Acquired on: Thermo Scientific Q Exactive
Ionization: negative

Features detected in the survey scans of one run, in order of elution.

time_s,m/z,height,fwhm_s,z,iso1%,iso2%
1070,840.971,9.1e5,2,-,-,-
1070,545.973,6.5e5,6,-,-,-
1070,633.541,3.3e5,5,-,-,-
1071,717.966,7.7e5,4,2,59,-
1071,665.986,7.0e5,5,-,-,-
1071,304.824,6.9e5,3,-,-,-
1071,940.011,6.0e5,3,1,25,-
1071,977.021,5.5e5,5,-,-,-
1071,870.492,4.6e5,2,-,-,-
1071,900.014,3.0e5,2,-,-,-
1071,788.490,5.8e5,3,-,-,-
1071,772.015,4.0e5,1,-,-,-
1071,866.498,3.8e5,2,-,-,-
1071,952.994,3.0e5,3,-,-,-
1071,447.967,1.8e5,2,-,-,-
1071,910.992,1.1e6,5,-,-,-
1071,676.965,9.1e5,4,-,-,-
1071,468.700,6.4e5,5,-,-,-
1071,824.996,5.4e5,2,-,-,-
1071,848.956,4.1e5,5,-,-,-
1071,594.961,4.0e5,5,-,-,-
1071,693.964,3.5e5,2,-,-,-
1071,759.470,3.4e5,4,-,-,-
1071,550.614,3.3e5,3,-,-,-
1071,734.967,3.2e5,2,-,-,-
1071,882.473,3.1e5,2,-,-,-
1071,959.980,3.1e5,2,-,-,-
1071,576.974,2.1e5,2,-,-,-
1072,828.989,1.5e6,13,1,37,-
1072,895.019,1.4e6,17,1,32,-
1072,386.780,1.2e6,6,-,-,-
1072,742.993,8.5e5,2,-,-,-
1072,606.998,7.7e5,6,-,-,-
1072,701.992,7.4e5,3,-,-,-
1072,795.975,6.6e5,4,-,-,-
1072,583.482,6.6e5,3,-,-,-
1072,305.199,5.3e5,6,-,-,-
1072,673.474,5.2e5,2,-,-,-
1072,783.996,5.0e5,4,2,77,-
1072,542.480,4.2e5,3,-,-,-
1072,837.479,4.0e5,5,-,-,-
1072,643.979,3.6e5,3,-,-,-
1072,682.524,3.2e5,3,-,-,-
1072,930.960,3.1e5,3,-,-,-
1072,82.003,6.7e5,3,-,-,-
1072,865.999,5.5e5,2,-,-,-
1072,602.977,5.2e5,9,-,-,-
1072,877.977,4.3e5,3,-,-,-
1072,561.975,4.0e5,4,-,-,-
1072,893.952,3.8e5,2,-,-,-
1072,660.990,3.6e5,5,-,-,-
1072,501.981,6.7e5,4,-,-,-
1072,942.940,5.9e5,3,1,46,-
1072,825.496,3.4e5,2,-,-,-
1072,701.951,3.3e5,2,-,-,-
1072,636.465,3.0e5,2,-,-,-
1072,919.479,2.9e5,3,-,-,-
1072,897.945,2.8e5,2,-,-,-
1073,568.986,1.4e6,6,1,18,-
1073,852.951,1.2e6,4,-,-,-
1073,713.973,8.6e5,4,2,55,-
1073,934.954,8.5e5,5,1,35,-
1073,223.149,8.2e5,4,-,-,-
1073,803.962,5.0e5,5,-,-,-
1073,755.476,4.4e5,2,-,-,-
1073,889.959,3.5e5,2,-,-,-
1073,743.493,3.4e5,2,-,-,-
1073,323.998,3.2e5,2,-,-,-
1073,992.994,3.2e5,3,-,-,-
1073,729.946,3.0e5,4,-,-,-
1073,631.970,1.3e6,4,-,-,-
1073,486.982,6.8e5,6,-,-,-
1073,73.029,4.7e5,7,-,-,-
1073,97.027,4.4e5,2,-,-,-
1073,619.990,3.6e5,2,-,-,-
1073,845.964,3.2e5,2,-,-,-
1073,406.002,2.9e5,2,-,-,-
1073,763.962,2.8e5,4,-,-,-
1073,512.959,2.4e5,3,-,-,-
1073,502.976,6.6e5,5,-,-,-
1073,721.958,5.4e5,4,1,22,-
1073,807.956,4.6e5,5,-,-,-
1073,520.973,3.7e5,2,-,-,-
1073,643.950,3.7e5,3,-,-,-
1073,708.947,3.6e5,6,-,-,-
1073,402.740,3.2e5,3,-,-,-
1073,611.961,2.7e5,3,-,-,-
1073,856.942,2.5e5,2,-,-,-
1073,770.948,1.5e6,5,1,33,18
1073,680.958,1.4e6,5,1,24,10
1073,540.970,8.5e5,5,-,-,-
1073,544.941,7.1e5,6,-,-,-
1073,584.959,6.9e5,5,-,-,-
1073,635.964,6.8e5,2,-,-,-
1073,786.922,6.6e5,3,-,-,-
1073,860.937,5.3e5,2,-,-,-
1073,685.454,4.0e5,2,-,-,-
1073,478.912,3.5e5,1,-,-,-
1073,692.939,3.4e5,3,-,-,-
1073,647.943,2.7e5,2,-,-,-
